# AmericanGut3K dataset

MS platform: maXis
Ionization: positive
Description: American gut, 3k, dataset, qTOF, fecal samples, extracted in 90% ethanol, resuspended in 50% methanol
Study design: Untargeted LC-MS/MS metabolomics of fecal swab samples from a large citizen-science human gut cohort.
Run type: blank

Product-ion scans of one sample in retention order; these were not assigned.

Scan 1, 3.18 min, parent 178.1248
strong (>30%): 178.1246
medium (5-30%): 149.0148 131.0015 158.9595 119.0499 167.0226 84.9575 155.0279 103.0315
weak (<5%): 155.0521

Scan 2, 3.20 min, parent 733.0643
strong (>30%): 622.0270 149.0136 377.0143
medium (5-30%): 131.0026 644.0098 376.9564 408.7473 331.9514 542.0060 167.0238 392.9734 382.1862 90.9804 488.8307 623.0320 353.9545 397.0314 641.0122 161.0230 270.0091 376.7215 399.2441 340.8525 398.9528 602.0493 603.8143 646.1164 272.9410

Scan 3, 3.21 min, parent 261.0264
strong (>30%): 149.0115 223.0468 166.9876 168.0243 206.9294 93.0719 91.0477 222.9453 182.0539 120.0822 204.9937 184.9901 259.0898 186.9813
medium (5-30%): 236.9605 199.1068

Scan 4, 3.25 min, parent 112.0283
strong (>30%): 93.0198 112.0280 99.0190
medium (5-30%): 75.0068 90.0149 90.9480 97.0195 96.0110 106.0131 84.0156 81.0105

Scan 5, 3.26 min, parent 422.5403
strong (>30%): 130.9988 149.0112 377.0295 386.0222 245.9407 287.9430 169.0165 326.9988 337.1906 173.0438 173.0854 290.9347 413.9792
medium (5-30%): 217.0309 285.0147 332.9378 248.9774 267.9380 377.8884 391.9765 132.0078 167.0224 324.0494 191.9349 240.8698 306.7115 204.9457 330.9469

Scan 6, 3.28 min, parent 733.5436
strong (>30%): 622.0278
medium (5-30%): 377.0218 644.0170 149.0123 167.0230 386.0194 602.0259 244.7659 131.0026 641.0043 623.0189 146.0168 687.9700 421.7814 166.9768 539.9988 385.1438 466.1095 641.4911 216.9776 482.8132 582.0258 638.7196 148.9751 352.9500 589.8361 626.7250 650.0259

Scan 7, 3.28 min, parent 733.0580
strong (>30%): 622.0272 377.0191 644.0049
medium (5-30%): 641.0046 149.0114 623.0242 160.9970 376.7401 540.0055 602.0291 232.0297 395.9713 211.7691 641.5103 729.9094 386.0235 185.0453 366.0828 411.7672 662.0296 151.0175 167.0226 179.0240 271.9674 394.9559 715.8922 334.9526 638.9705

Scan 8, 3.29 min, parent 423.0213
strong (>30%): 149.0126 377.0188 167.0230 131.0036 100.9902
medium (5-30%): 246.9186 314.9746 331.2100 376.3639 331.9631 230.9947 414.9669 158.9075 196.9649 190.0419 155.1051 169.0198 325.9959 386.0266 390.8793 168.0055 209.0410 304.9067 327.9782 385.4405 150.0132 205.9276 323.9191

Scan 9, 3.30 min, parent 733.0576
strong (>30%): 622.0312 644.0163
medium (5-30%): 131.0031 623.0391 149.0163 622.9786 295.0662 640.9902 429.3134 376.9464 602.0303 582.0131 397.0380 425.4619 558.0177 371.4451 383.8712 393.9711 247.9330 645.0062 339.2105 616.9812 628.7851 648.9691 372.6537 167.0223 691.8882 183.9568

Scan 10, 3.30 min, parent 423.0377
strong (>30%): 131.0011 149.0109 377.0180 167.0222 338.0076 243.9446
medium (5-30%): 228.2015 244.9061 378.9980 309.9821 417.2534 169.0287 247.9082 279.0078 349.9667 86.9739 112.9909 297.0233 321.1959 118.9989 385.9979 254.9227 331.9275 210.8983 199.9614 247.9305 276.8979 313.2093

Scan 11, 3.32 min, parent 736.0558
strong (>30%): 622.0294 644.0137 149.0116
medium (5-30%): 377.0184 602.0103 645.0073 386.0193 423.0396 623.0301 246.9240 477.4848 624.0325 643.8138 392.9996 435.7964 518.5327 569.0571 384.7756 445.2542 499.9575 485.2050 539.9958 558.0529 351.9558 366.6647 265.0730 522.0146 274.9127

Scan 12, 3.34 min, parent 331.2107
strong (>30%): 331.2079
medium (5-30%): 329.1895 241.0677 227.2034 260.0382 312.9316 192.8924 265.2419 286.0271 246.9792 286.2050
weak (<5%): 256.9885 284.0973 290.9248 107.9680 329.2437 233.0411 237.0075 269.0187 313.0534

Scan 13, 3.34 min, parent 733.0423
strong (>30%): 622.0302
medium (5-30%): 130.9987 149.0182 644.0212 602.0331 393.9675 623.0268 540.0154 334.9308 115.0363 223.0494 475.9922 635.7161 677.9735 234.8858 310.9034 391.8762 423.0456 588.9531 730.8594 512.9683 362.9453 348.2131 470.7205 541.0027 589.8589 556.8605 599.0757

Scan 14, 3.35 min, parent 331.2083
strong (>30%): 331.2089
medium (5-30%): 329.1923
weak (<5%): 266.9060 182.1878 288.9820 252.0221 151.0619 99.0822 248.9753 256.0944 296.1732 222.9307 312.1032 251.0478 265.1679 254.0834 229.0891 329.6817

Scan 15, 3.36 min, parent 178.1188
strong (>30%): 167.0201 149.0088 119.0498 131.0141 150.0152 92.0607 112.9882 141.0581 176.0207 131.0001
medium (5-30%): 114.9714

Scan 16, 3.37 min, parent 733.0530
strong (>30%): 622.0294 377.0183 644.0131 131.0019
medium (5-30%): 602.0336 149.0110 623.0127 540.0010 558.0172 167.0309 208.0450 199.0229 317.9228 381.0532 568.9553 650.4836 417.0146 431.3632 445.0072 592.2498 695.9296 459.0266 475.9861 509.9697 245.9418 349.9687 351.7408 376.8316

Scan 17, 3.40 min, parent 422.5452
strong (>30%): 149.0117 377.0188 131.0004 393.9698 167.0230
medium (5-30%): 395.9600 328.0027 287.9547 271.9538 195.9680 132.9932 371.9637 83.9818 318.9923 244.9472 228.9101 242.9362 243.9343 378.0452 391.9748 246.9220 247.9357 346.9153 112.9906 165.0338 307.9870 376.0156 313.8640

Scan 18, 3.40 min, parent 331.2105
strong (>30%): 331.2108
medium (5-30%): 329.1887 222.9413 313.0632 197.9005 200.9909 150.1008 210.0068 168.9799 262.9643 203.9612 205.9844 328.0977 150.9318 205.1006 218.8661 170.9398 299.0262 311.9330
weak (<5%): 235.9983

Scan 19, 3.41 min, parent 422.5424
strong (>30%): 131.0016 149.0130 377.0179 376.7361 247.9308 397.0273 248.9167
medium (5-30%): 167.0220 329.9606 245.9417 115.9977 297.9899 399.0291 119.0070 195.0551 285.9619 289.9402 332.9475 258.9816 379.0246 87.0410 307.9514 376.4463 382.3018 246.9259 325.1954 398.1189 176.0587

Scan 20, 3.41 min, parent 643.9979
strong (>30%): 512.9799 363.1699 351.9861 442.9218 438.8401 641.5061 546.8070 571.9084 368.7989 609.7705 582.9317 592.8375 252.8277 400.9422 405.4331 136.9210 562.0034 416.9606 549.0016 327.8157 521.9955 640.9950 551.0059 566.9492 151.0094 247.9309 446.9836 595.0062

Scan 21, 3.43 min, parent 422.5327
strong (>30%): 149.0109 377.0196 131.0024 351.9577
medium (5-30%): 386.0208 223.0535 145.0247 403.1591 413.7654 227.9229 227.9700 212.9148 387.0328 153.0054 243.9362 263.0129 269.9339 393.9430 184.9635 312.8919 311.0652 357.2112 397.0273 279.8169 406.4816 407.2174 229.9235 248.9695

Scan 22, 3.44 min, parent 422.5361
strong (>30%): 149.0136 377.0147 130.9998
medium (5-30%): 397.0217 167.0234 287.9465 245.9339 376.6865 297.0070 227.2099 345.2809 318.0002 247.9303 168.9819 413.9777 158.9276 204.9764 247.9914 264.9060 334.9596 214.9104 382.7932 176.9416 169.0220 225.9824 232.9432 376.7147 376.7461

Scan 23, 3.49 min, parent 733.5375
strong (>30%): 622.0320 644.0063 377.0176 149.0109
medium (5-30%): 602.0156 540.0016 167.0250 284.1088 397.0318 200.9947 351.1484 623.0295 356.9855 463.2547 677.9971 413.9843 357.0255 314.3631 606.4378 376.4272 86.9725 112.9890 517.9957 169.0219 286.9457 582.0154 301.9606 398.9619

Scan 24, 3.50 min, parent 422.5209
strong (>30%): 377.0177 131.0016 149.0115 167.0258 112.9927
medium (5-30%): 413.9804 224.9914 100.9963 254.9290 373.9612 326.0054 380.9414 386.0314 168.9882 223.0491 375.9768 402.8651 206.9716 151.1523 242.9274 248.9115 292.8870 144.8889 245.9313 376.7057 207.9269 185.0252 291.9402

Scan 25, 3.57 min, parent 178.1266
strong (>30%): 178.1254
medium (5-30%): 119.0476 91.0535 149.0175 164.9854 167.0239 114.9475
weak (<5%): 155.0301

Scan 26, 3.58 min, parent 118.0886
strong (>30%): 118.0867
medium (5-30%): 101.0738
weak (<5%): 76.9324

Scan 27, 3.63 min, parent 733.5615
strong (>30%): 622.0298 131.0023 377.0139 644.0158
medium (5-30%): 539.9929 602.0291 623.0196 151.0053 292.8103 149.0137 397.0473 539.0362 376.7774 386.0146 542.0237 644.9943 641.5480 646.0355 610.9528 280.9889 621.9536 582.0255 584.0431 411.9650 641.0334 408.9236 426.3207 580.9344

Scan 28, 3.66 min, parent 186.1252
strong (>30%): 163.1149
medium (5-30%): 181.1240 127.0903 149.0040 145.1042 186.1253 163.0034 182.1322 163.0506 163.9365 179.1113 146.9812 166.9867 181.9508 75.0268 146.1079 106.9639 161.9659 107.0524

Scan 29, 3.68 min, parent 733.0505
strong (>30%): 622.0320 397.0362 131.0017 602.0140 377.0075 149.0090 623.0273
medium (5-30%): 644.0465 641.0271 229.9243 643.9888 315.8568 543.0038 550.2092 455.9854 536.9875 189.0172 246.9185 376.7270 450.8709 601.9117 301.8359 456.4160 642.0044 167.0054 290.9495 359.7445 607.2943

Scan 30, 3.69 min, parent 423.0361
strong (>30%): 149.0127 377.0226 131.0024 387.0319
medium (5-30%): 386.0242 323.0073 378.9384 167.0230 232.9257 168.0047 244.9306 311.9748 393.9666 413.9910 301.1391 337.9621 134.9928 313.9417 331.9520 376.8312 377.9539 119.0864 247.9408 421.1771 376.7477 281.0107 285.9514 207.9852

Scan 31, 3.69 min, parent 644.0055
strong (>30%): 644.0051
medium (5-30%): 288.9789 622.0351 569.4711 540.0088 159.9894 331.9380 567.7343 120.0766 455.9836 477.4375 329.9881 382.3017 607.9336 345.8497 563.2637 392.7561 542.4880 553.0621
weak (<5%): 272.0435 287.0175 299.0668 338.8531 404.2203 640.8525 312.8567 382.0901 431.9030

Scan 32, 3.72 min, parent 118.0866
strong (>30%): 118.0854
medium (5-30%): 117.0695

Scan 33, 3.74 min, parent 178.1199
strong (>30%): 178.1218
medium (5-30%): 119.0482 149.0116 167.0180 112.9936 120.0538
weak (<5%): 116.9430 117.0574

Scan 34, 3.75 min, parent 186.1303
strong (>30%): 163.1134 145.1034 181.1261 186.1295
medium (5-30%): 75.0244 181.9461 167.0207 182.1334 127.0937 173.9261 146.9579 131.9749 146.1099 164.9783 93.0252 132.0018 79.0219 175.0526 183.1286 77.0056 117.9823 163.9702 116.9706 142.9694

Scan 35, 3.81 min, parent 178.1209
strong (>30%): 178.1225 119.0497
medium (5-30%): 149.0126 119.9737 122.0713 108.9889 92.0538 148.0533 167.0280 131.0012 159.0061
weak (<5%): 169.0170

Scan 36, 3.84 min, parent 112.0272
strong (>30%): 112.0296 93.0200 99.0204
medium (5-30%): 90.0141 102.0261 75.0089 97.0236 90.9475 88.9492

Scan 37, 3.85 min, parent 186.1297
strong (>30%): 163.1144
medium (5-30%): 75.0265 181.1241 165.0610 131.0032 156.0136 164.9864 140.0057 111.0495 122.0737 114.9732 164.1174 127.0744
weak (<5%): 109.0613 145.9058 182.1200 145.1072 127.0940 128.0933 125.0588 147.1615 166.9788 173.0229

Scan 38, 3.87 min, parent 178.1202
strong (>30%): 178.1219 119.0488
medium (5-30%): 149.0120 167.0234 75.0400 119.0192 144.0904
weak (<5%): 159.1139 120.0523 146.9606

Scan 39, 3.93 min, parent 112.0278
strong (>30%): 93.0202 112.0277
medium (5-30%): 99.0208 103.0255 94.0166 102.0254 88.0060 84.0151
weak (<5%): 98.9469 90.0162 97.0216

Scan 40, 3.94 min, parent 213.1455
strong (>30%): 213.1487
medium (5-30%): 149.9446 184.9960 174.0735 119.0817 196.9558 188.9252
weak (<5%): 162.0075 114.0663

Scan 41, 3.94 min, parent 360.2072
strong (>30%): 360.2057 241.9840 347.2205 218.0471 337.9616 241.0738 223.0262 340.4049
medium (5-30%): 166.9769 200.9667 303.1578 81.0699 217.8619 239.9050 326.9078 237.9413 291.0194 209.1175 99.0809 152.8922 167.0274 267.9809 255.1619

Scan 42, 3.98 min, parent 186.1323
strong (>30%): 163.1148
medium (5-30%): 181.1269 145.1066 186.1319 181.9509 127.0925 75.0235 164.9805 165.1100 89.0422 95.0131
weak (<5%): 135.9462 79.0201 107.0605 182.1259 145.0864 117.0700 154.8788 164.0715 83.0841 103.0575 164.1033 120.9574 143.1121 149.0073

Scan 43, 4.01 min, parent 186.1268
strong (>30%): 163.1135
medium (5-30%): 127.0917 181.1169 75.0260 182.1307 121.0663 107.0504 186.1299 135.0845 164.0991 181.9486 114.0168 144.0918 93.0350 110.9085 149.0079 169.9106 180.8075
weak (<5%): 120.9672

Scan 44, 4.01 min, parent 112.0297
strong (>30%): 93.0197 112.0272
medium (5-30%): 84.0167 90.0132 99.0216 106.0303 102.0252

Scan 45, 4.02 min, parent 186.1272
strong (>30%): 163.1175 75.0253 181.1262
medium (5-30%): 145.1048 181.9480 79.0190 164.1193 127.0968 149.0093 93.0391 163.0034 164.9804 114.9573 118.9438 164.0614 95.0116 113.0307
weak (<5%): 167.1104 162.8758 143.9578 182.0280

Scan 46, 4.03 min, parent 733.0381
strong (>30%): 622.0289 377.0179 644.0189 131.0050
medium (5-30%): 149.0062 169.0186 386.0228 545.7234 386.2043 133.9978 267.7101 558.6062 607.4601 602.0352 633.8389 270.0034 630.0003 719.0319 396.9789 158.9042 348.9171 712.8658 168.9758 641.5083 329.9468 377.9937 423.0279 531.3026

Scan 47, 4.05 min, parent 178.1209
strong (>30%): 178.1218
medium (5-30%): 119.0457 149.0113 130.9999 156.9996 168.0264 135.9431 98.9749 120.0514 76.0245
weak (<5%): 84.9587

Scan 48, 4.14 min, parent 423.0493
strong (>30%): 149.0147 377.0141 131.0024
medium (5-30%): 329.9508 378.2608 332.2176 353.9648 385.4703 289.9344 362.9803 352.9216 383.9660 167.0240 247.9295 373.9623 377.2122 175.1188 267.9402 134.9967 168.0275 274.9323 372.9452 151.0129 285.9474 291.2210 333.9579 327.9682 397.0300

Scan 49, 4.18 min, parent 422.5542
strong (>30%): 149.0129 131.0012 167.0234 386.0252 377.0179
medium (5-30%): 287.9523 274.9477 227.9197 247.9334 252.9255 264.0125 332.9382 244.9267 307.0590 327.9579 366.9784 395.9531 112.9950 224.9829 376.7651 182.9716 349.9774 351.9519 117.0890 148.9938 167.9369 223.0440 322.9290

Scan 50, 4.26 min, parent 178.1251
strong (>30%): 178.1223
medium (5-30%): 119.0504 131.0068 120.0549 136.1199 166.0591

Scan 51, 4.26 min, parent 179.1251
strong (>30%): 179.1272 119.0499 91.0570 155.9747
medium (5-30%): 142.9940 120.0950 97.9905 113.0515 171.0153 115.9524 157.9736
